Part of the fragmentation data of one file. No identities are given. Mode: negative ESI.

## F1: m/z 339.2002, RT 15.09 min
strong (>30%): 339.2001
weak (<5%): 96.9696 113.1174 198.9182 234.7788 241.9727 302.8700

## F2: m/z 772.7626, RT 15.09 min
strong (>30%): 96.9698 194.9462 424.7978 442.8069 460.8189 478.8279
medium (5-30%): 78.9585 94.0249 126.0586 147.9998 176.9363 198.9186 216.9286 261.2633 275.1852 300.8661 361.7122 420.8254 522.7759 540.7827 558.7965 576.8057

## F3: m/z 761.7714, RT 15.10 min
strong (>30%): 96.9696 176.9361 194.9471
medium (5-30%): 78.9587 83.0055 96.9641 98.0641 139.0413 164.2038 216.9293 274.9100 371.3286 447.2667

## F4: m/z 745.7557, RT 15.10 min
strong (>30%): 96.9697
medium (5-30%): 78.9587 176.9365 194.9476 198.9172 216.9288 381.1672

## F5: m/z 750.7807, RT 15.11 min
strong (>30%): 96.9698 176.9361 194.9473 216.9288 420.8277 438.8386 456.8470
medium (5-30%): 78.9586 111.8906 188.1018 198.9182 242.2752 318.8770 344.9365 401.4274 402.8147

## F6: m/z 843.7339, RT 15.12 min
strong (>30%): 58.9341 78.9589 87.8779 96.9695 159.9751 194.9466 198.9177 216.9279 236.9024 396.2212 454.8670 478.8125 540.3906 674.9822 789.5773

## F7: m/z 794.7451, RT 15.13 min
strong (>30%): 96.9698 526.7437 544.7542 598.7894
medium (5-30%): 63.0458 67.9385 78.9591 100.0658 102.8486 136.0889 176.9374 194.9465 201.1728 216.9279 227.8514 464.7872 482.8060 562.7662 580.7770 665.2106

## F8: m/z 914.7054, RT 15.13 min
strong (>30%): 96.9696 566.7374 584.7458 602.7567 628.6915
medium (5-30%): 65.8962 78.9585 90.9486 198.9170 216.9279 256.2348 382.8738

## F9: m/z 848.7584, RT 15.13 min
strong (>30%): 96.9695 176.9355 194.9466 456.8470
medium (5-30%): 63.0665 127.9222 682.1760

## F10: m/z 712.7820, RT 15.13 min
strong (>30%): 96.9696 176.9368 194.9470
medium (5-30%): 78.9586 105.9631 155.9998 216.9282 236.9931 526.0567

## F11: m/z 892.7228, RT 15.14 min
strong (>30%): 96.9695 176.9358 464.7885 544.7576 580.7744 598.7914
medium (5-30%): 277.3224 526.7452 562.7693 788.4975

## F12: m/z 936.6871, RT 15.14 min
strong (>30%): 78.9587 96.9698 141.8692 172.9014 214.8767 588.7261 668.6876 686.6990

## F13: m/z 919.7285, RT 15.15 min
strong (>30%): 96.9695 176.9357 194.9469
medium (5-30%): 91.9314 114.9091 154.0909 158.0759 216.9279 356.2152 713.1810 741.6160 779.9508

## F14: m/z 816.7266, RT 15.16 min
strong (>30%): 96.9696 566.7358 584.7490
medium (5-30%): 78.9589 228.1608 300.7476

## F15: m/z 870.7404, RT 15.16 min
strong (>30%): 96.9696 176.9364 194.9468 460.8181 478.8281 576.8069
medium (5-30%): 78.9587 90.9519 94.9095 142.8813 145.9362 216.9295 245.8581 385.3176 442.8037 854.3193

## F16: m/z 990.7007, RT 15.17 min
strong (>30%): 96.9696 598.7856
medium (5-30%): 153.1500 194.9467 420.4948 544.7543 562.7638 580.7761

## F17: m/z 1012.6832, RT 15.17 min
strong (>30%): 78.9587 96.9695 133.1458 194.9464 348.1716 448.0149 508.5700 584.7546 620.7729 718.7438

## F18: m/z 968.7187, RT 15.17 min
strong (>30%): 96.9698 194.9468 576.8073
medium (5-30%): 176.9349 460.8196 478.8255

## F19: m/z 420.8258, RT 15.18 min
strong (>30%): 55.0747 75.0769 80.9649 90.9635 176.0399 198.0079 266.7401

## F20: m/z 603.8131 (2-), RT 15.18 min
strong (>30%): 96.9696 176.9362 194.9469
medium (5-30%): 84.2364 92.2030 109.4149 116.6331 139.5345 210.6236 216.9279 235.4657 289.3262 314.4186 526.7395 566.7343 584.7487 620.7714 625.6146 664.7122 700.7341 718.7496 731.8698

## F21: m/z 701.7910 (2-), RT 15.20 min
strong (>30%): 96.9695 176.9356 194.9467 718.7487
medium (5-30%): 102.1115 102.2353 104.7936 111.7216 133.0068 133.5561 134.4642 151.5703 164.5198 169.4060 170.3578 177.0050 182.1632 211.6429 213.9033 216.9286 266.7142 314.9087 336.8861 502.3511 584.7511 602.7658 620.7685 664.7090 816.7270 929.2731

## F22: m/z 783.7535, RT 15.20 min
strong (>30%): 96.9696
medium (5-30%): 59.9897 78.9587 176.9363 194.9474 216.9301 247.0868

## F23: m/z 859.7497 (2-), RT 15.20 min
strong (>30%): 176.9355 194.9466 740.7291 838.7092 936.6885
medium (5-30%): 129.7728 158.7793 170.7377 193.9853 194.8628 216.9281 230.4633 237.1516 248.4751 250.9842 264.5893 322.4594 326.5978 354.3300 367.4279 386.8921 523.6382 686.6928 1454.0950 1458.8226

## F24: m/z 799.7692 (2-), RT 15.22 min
strong (>30%): 176.9357 194.9467 718.7470 816.7240
medium (5-30%): 116.6664 122.0422 141.8080 168.1107 191.0914 249.3274 282.5877 314.9038 544.7581 617.7176 620.7737 653.4244 916.8258 1466.7554

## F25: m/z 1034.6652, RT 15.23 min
strong (>30%): 78.9585 96.9695 538.8102 630.7694 668.6829 682.2611 686.6893 776.1650

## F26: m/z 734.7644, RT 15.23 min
strong (>30%): 96.9698 176.9362
medium (5-30%): 55.0145 69.9317 78.9588 154.0899 194.9480 198.9176 216.9289 304.3167 667.2004 681.0876

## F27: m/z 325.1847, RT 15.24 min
strong (>30%): 325.1847
weak (<5%): 149.0147 151.8352 183.0121 268.0975 292.1153 313.1758

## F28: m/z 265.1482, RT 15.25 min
strong (>30%): 265.1479
medium (5-30%): 96.9600
weak (<5%): 88.9633

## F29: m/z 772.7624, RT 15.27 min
strong (>30%): 96.9696 176.9358 194.9467 424.7982 442.8081 460.8184 478.8271
medium (5-30%): 63.0580 78.9587 84.9219 146.1428 216.9287 381.8873 402.8168 420.8243 522.7726 540.7895 558.7929 576.8074

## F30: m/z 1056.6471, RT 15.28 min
strong (>30%): 81.9389 269.9228 393.0176 634.6832

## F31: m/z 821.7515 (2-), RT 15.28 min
strong (>30%): 176.9355 194.9466 958.6699
medium (5-30%): 118.1380 176.9483 242.7924 389.3330 762.7123 806.6569 842.6758 860.6837 1020.7001

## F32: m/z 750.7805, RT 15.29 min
strong (>30%): 96.9696 194.9455 420.8252 438.8346 456.8473
medium (5-30%): 176.9369 216.9286 245.2439 318.8780 336.8871 402.8138 429.6861 577.9617 677.9766

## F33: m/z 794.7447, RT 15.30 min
strong (>30%): 96.9698 526.7474 544.7592 580.7805
medium (5-30%): 75.0446 80.0415 153.1092 176.9362 194.9464 198.9180 216.9291 464.7930 482.8020 562.7662 586.5330 598.7881 673.9025

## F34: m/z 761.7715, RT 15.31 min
strong (>30%): 96.9698 176.9363 194.9471
medium (5-30%): 69.9992 78.9583 110.1454 216.9281 452.2707 531.9421 702.8145

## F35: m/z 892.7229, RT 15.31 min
strong (>30%): 96.9695 526.7485 544.7561 580.7769 598.7855
medium (5-30%): 91.0323 147.9899 194.9460 198.9167 464.7891 559.9950 562.7688

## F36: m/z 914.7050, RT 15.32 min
strong (>30%): 96.9695 198.9185 566.7387 584.7499
medium (5-30%): 90.9894 93.8891 194.9461 216.9283 258.9015 301.3499 405.4912 582.4272 602.7621 620.7640 664.7183 682.7247

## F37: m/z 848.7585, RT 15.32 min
strong (>30%): 194.9470 456.8471
medium (5-30%): 91.9080 96.9695 176.9358 216.9280 224.0187 420.8282 438.8371 621.4393 760.2239

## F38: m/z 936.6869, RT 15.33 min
strong (>30%): 78.9587 96.9696 96.9869 253.7742 275.0901 571.0651 588.7104 650.6840 668.6862 697.4814 704.7197

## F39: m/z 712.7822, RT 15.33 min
strong (>30%): 96.9696 176.9365 194.9465
medium (5-30%): 78.9588 216.9283 222.1972 318.8730 482.2820 637.7057

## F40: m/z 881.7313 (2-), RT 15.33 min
strong (>30%): 176.9359 194.9464 216.9283 587.7954 864.6658 980.6431
medium (5-30%): 138.2377 145.5126 160.2675 160.9471 194.6897 236.7534 338.0996 700.9467 724.8055 832.0533 846.6546 1463.9136

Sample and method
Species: Homo sapiens
Mass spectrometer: Thermo Q Exactive Orbitrap
Sample: strain: LNCaP AI; extract: butanol-methanol (1:1); method: negative polarity, reversed-phase C18; material: LNCaP AI cells; chromatography: Reversed phase; Acquity CSH C18 (100 x 2.1mm, 1.7um)
Dataset: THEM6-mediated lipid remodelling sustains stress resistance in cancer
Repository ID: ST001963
